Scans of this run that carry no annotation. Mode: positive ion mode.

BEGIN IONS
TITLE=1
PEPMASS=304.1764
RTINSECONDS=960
111.1139 20
113.0585 35
113.0630 25
199.1625 35
199.1685 100
199.1745 35
287.1470 20
287.2188 35
287.2284 30
END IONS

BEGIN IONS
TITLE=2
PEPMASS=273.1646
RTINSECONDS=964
57.0372 4
171.1017 9
214.9960 14
215.0064 27
255.1702 9
273.1621 77
273.1668 100
END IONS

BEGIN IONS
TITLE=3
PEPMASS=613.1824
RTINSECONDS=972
612.9333 18
613.1362 18
613.1607 23
613.1712 63
613.1817 100
613.1922 50
613.1992 46
613.2692 13
613.3007 18
613.3251 37
613.3671 23
613.4546 28
613.4651 37
613.4721 59
613.4826 37
613.5001 28
613.5106 18
613.5211 28
END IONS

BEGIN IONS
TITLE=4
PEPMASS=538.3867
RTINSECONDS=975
283.0507 11
505.1081 18
521.1357 11
538.3836 51
538.3902 100
END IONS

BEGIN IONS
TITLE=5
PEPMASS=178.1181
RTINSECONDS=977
58.0632 5
58.0697 5
102.0964 5
117.9617 5
119.0460 5
120.9746 5
162.0076 14
162.9982 9
178.1215 100
END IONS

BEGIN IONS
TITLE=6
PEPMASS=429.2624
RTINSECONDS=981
59.0643 25
59.0686 16
429.2575 100
END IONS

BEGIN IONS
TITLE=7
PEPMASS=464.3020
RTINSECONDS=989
74.0968 39
431.0927 34
447.1093 66
447.1153 100
447.1243 55
464.2975 66
END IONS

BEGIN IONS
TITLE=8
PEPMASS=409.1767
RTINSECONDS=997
244.9668 12
268.9959 12
351.2059 12
391.9147 12
392.2812 25
409.1711 100
409.1797 100
END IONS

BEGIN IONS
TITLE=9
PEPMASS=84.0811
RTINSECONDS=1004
84.0447 11
84.0551 5
84.0616 16
84.0758 32
84.0784 95
84.0810 95
84.0836 100
84.0875 47
84.1173 6
END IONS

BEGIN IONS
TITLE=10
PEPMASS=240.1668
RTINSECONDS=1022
127.0839 61
138.9987 39
163.0035 29
179.0277 39
180.0253 100
180.0310 90
240.1654 90
END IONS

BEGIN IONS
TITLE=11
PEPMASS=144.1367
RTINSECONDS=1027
60.0490 9
102.0921 23
102.0964 19
144.1345 72
144.1396 100
END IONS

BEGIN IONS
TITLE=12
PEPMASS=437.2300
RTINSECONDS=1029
181.0220 15
377.1233 21
377.1864 15
379.2307 9
437.2302 100
END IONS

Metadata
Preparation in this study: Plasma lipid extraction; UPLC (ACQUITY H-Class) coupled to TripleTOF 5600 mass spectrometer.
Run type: pooled QC
Data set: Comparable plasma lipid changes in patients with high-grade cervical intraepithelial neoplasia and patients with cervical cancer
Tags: Cervical cancer, Lipid metabolism
Repository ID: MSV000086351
